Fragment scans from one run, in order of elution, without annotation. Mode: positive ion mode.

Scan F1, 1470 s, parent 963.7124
{"moz": [129.988,963.712],
 "intensity": [1.3,100.0]}

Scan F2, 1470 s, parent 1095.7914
{"moz": [815.551,1095.792],
 "intensity": [4.7,100.0]}

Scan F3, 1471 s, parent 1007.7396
{"moz": [725.482,727.495,1007.738],
 "intensity": [0.9,1.0,100.0]}

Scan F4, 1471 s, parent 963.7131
{"moz": [963.713],
 "intensity": [100.0]}

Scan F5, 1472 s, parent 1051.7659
{"moz": [90.977,129.988,226.954,469.922,769.508,770.514,771.526,1051.765],
 "intensity": [1.0,1.8,1.1,1.1,1.0,1.1,1.0,100.0]}

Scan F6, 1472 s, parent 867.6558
{"moz": [226.953,867.656],
 "intensity": [3.1,100.0]}

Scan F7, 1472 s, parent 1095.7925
{"moz": [815.547,1095.791],
 "intensity": [3.4,100.0]}

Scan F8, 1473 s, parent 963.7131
{"moz": [683.474,963.713],
 "intensity": [0.5,100.0]}

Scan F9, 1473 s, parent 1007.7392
{"moz": [725.480,1007.739],
 "intensity": [0.8,100.0]}

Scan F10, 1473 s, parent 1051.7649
{"moz": [129.988,771.524,1051.766],
 "intensity": [3.7,2.8,100.0]}

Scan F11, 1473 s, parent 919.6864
{"moz": [129.988,919.687],
 "intensity": [1.9,100.0]}

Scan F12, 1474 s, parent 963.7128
{"moz": [963.713],
 "intensity": [100.0]}

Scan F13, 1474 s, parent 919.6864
{"moz": [226.952,265.965,919.686],
 "intensity": [1.0,1.5,100.0]}

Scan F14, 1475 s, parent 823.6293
{"moz": [265.962,823.629],
 "intensity": [4.3,100.0]}

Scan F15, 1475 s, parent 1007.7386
{"moz": [1007.739],
 "intensity": [100.0]}

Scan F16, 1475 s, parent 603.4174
{"moz": [85.998,90.977,129.989,226.952,265.964,603.418],
 "intensity": [4.3,10.2,6.8,17.3,33.3,100.0]}

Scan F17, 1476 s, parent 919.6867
{"moz": [226.953,265.963,919.687],
 "intensity": [0.5,0.5,100.0]}

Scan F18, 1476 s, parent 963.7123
{"moz": [265.964,681.455,963.713],
 "intensity": [0.7,0.6,100.0]}

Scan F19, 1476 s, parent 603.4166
{"moz": [85.998,90.977,129.988,226.952,265.964,401.939,603.417],
 "intensity": [2.9,4.6,6.8,13.4,29.2,3.2,100.0]}

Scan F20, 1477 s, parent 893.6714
{"moz": [226.952,265.963,893.672],
 "intensity": [4.0,5.3,100.0]}

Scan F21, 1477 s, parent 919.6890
{"moz": [265.965,919.688],
 "intensity": [0.7,100.0]}

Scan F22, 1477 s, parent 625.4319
{"moz": [625.431],
 "intensity": [100.0]}

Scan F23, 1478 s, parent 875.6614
{"moz": [90.977,129.987,226.953,265.964,362.928,401.940,875.660],
 "intensity": [3.7,2.3,3.0,2.5,1.5,1.8,100.0]}

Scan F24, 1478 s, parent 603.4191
{"moz": [85.998,90.977,129.988,226.953,265.964,401.939,603.417],
 "intensity": [4.2,9.4,4.5,19.2,30.0,3.9,100.0]}

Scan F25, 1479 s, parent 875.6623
{"moz": [90.977,129.988,226.953,265.963,362.929,401.939,469.927,875.662],
 "intensity": [1.5,1.2,2.4,1.8,1.1,1.3,1.4,100.0]}

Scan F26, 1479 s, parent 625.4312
{"moz": [625.431],
 "intensity": [100.0]}

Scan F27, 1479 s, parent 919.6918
{"moz": [129.988,265.964,919.687],
 "intensity": [0.9,1.7,100.0]}

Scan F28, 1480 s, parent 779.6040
{"moz": [90.977,129.988,226.952,265.964,304.975,625.432,625.934,626.438,779.604],
 "intensity": [5.3,6.5,5.4,13.6,5.6,23.5,15.7,5.4,100.0]}

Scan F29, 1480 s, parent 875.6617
{"moz": [90.978,226.954,265.963,401.940,875.662],
 "intensity": [0.7,1.0,0.8,0.6,100.0]}

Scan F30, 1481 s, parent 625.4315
{"moz": [625.431],
 "intensity": [100.0]}

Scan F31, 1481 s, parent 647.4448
{"moz": [129.989,265.963,304.976,647.444],
 "intensity": [2.2,4.4,2.0,100.0]}

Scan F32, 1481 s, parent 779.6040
{"moz": [129.988,226.953,265.964,304.974,625.433,625.933,626.433,647.443,779.603],
 "intensity": [9.1,6.0,16.1,7.1,16.0,14.5,6.4,6.6,100.0]}

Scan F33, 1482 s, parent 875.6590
{"moz": [90.977,265.964,875.659],
 "intensity": [0.7,0.8,100.0]}

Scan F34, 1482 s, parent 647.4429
{"moz": [265.963,304.976,644.947,647.443],
 "intensity": [1.9,1.1,1.4,100.0]}

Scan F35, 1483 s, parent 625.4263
{"moz": [625.430],
 "intensity": [100.0]}

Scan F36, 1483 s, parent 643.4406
{"moz": [129.988,226.952,265.963,304.973,309.279,643.440],
 "intensity": [5.1,3.3,9.4,7.3,6.8,100.0]}

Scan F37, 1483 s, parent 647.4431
{"moz": [129.988,265.964,309.279,644.947,647.444],
 "intensity": [0.7,1.2,0.6,1.0,100.0]}

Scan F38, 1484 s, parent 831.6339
{"moz": [831.634],
 "intensity": [100.0]}

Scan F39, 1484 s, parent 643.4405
{"moz": [129.988,226.953,265.963,304.975,307.264,309.280,643.440],
 "intensity": [5.1,3.0,15.0,6.3,4.9,8.0,100.0]}

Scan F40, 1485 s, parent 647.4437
{"moz": [129.988,265.963,304.975,307.265,309.281,644.946,647.443],
 "intensity": [0.7,1.5,0.6,0.6,0.9,0.6,100.0]}

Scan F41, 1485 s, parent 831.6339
{"moz": [831.634],
 "intensity": [100.0]}

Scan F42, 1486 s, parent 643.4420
{"moz": [85.998,129.988,226.952,265.963,304.974,307.265,309.280,643.441],
 "intensity": [5.9,10.0,4.9,22.6,9.6,11.7,14.5,100.0]}

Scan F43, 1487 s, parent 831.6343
{"moz": [129.988,265.963,831.634],
 "intensity": [0.9,1.0,100.0]}

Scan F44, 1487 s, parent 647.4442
{"moz": [129.987,265.963,304.976,309.280,647.444],
 "intensity": [0.9,1.6,0.9,1.0,100.0]}

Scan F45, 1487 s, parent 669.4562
{"moz": [669.458],
 "intensity": [100.0]}

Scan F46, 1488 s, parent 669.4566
{"moz": [265.965,307.264,309.280,666.960,669.458],
 "intensity": [1.3,1.1,1.6,1.4,100.0]}

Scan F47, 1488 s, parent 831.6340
{"moz": [831.634],
 "intensity": [100.0]}

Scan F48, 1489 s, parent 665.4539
{"moz": [307.265,309.280,663.466,665.455],
 "intensity": [9.3,14.8,5.3,100.0]}

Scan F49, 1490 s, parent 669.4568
{"moz": [307.264,309.280,666.958,669.457],
 "intensity": [1.0,1.2,0.7,100.0]}

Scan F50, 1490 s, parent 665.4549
{"moz": [307.265,309.280,310.284,663.468,665.455],
 "intensity": [8.9,12.0,3.9,4.4,100.0]}

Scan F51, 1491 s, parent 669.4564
{"moz": [307.265,308.268,309.279,310.284,666.959,669.457],
 "intensity": [0.9,0.6,1.9,0.5,0.5,100.0]}

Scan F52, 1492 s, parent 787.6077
{"moz": [669.458,669.958,787.609],
 "intensity": [3.4,1.8,100.0]}

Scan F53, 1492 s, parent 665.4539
{"moz": [307.264,309.281,310.283,663.466,665.455],
 "intensity": [14.6,18.8,4.4,5.2,100.0]}

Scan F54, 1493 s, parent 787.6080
{"moz": [669.456,785.631,787.609],
 "intensity": [3.0,1.2,100.0]}

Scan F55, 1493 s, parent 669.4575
{"moz": [307.265,309.279,669.457],
 "intensity": [0.9,1.4,100.0]}

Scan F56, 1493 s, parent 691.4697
{"moz": [656.449,691.471],
 "intensity": [5.1,100.0]}

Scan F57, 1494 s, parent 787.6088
{"moz": [129.989,265.964,785.626,787.609],
 "intensity": [1.2,1.1,1.1,100.0]}

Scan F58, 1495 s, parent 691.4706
{"moz": [309.279,691.471],
 "intensity": [1.6,100.0]}

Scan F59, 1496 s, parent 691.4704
{"moz": [307.265,309.281,691.470],
 "intensity": [1.6,2.1,100.0]}

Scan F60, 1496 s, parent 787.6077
{"moz": [785.627,787.607],
 "intensity": [2.7,100.0]}

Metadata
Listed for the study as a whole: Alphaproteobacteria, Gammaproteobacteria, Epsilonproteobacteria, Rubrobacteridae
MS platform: maXis
Method: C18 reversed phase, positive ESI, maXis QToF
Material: bacterial cells
Extract: acetone extract of biomass
Title: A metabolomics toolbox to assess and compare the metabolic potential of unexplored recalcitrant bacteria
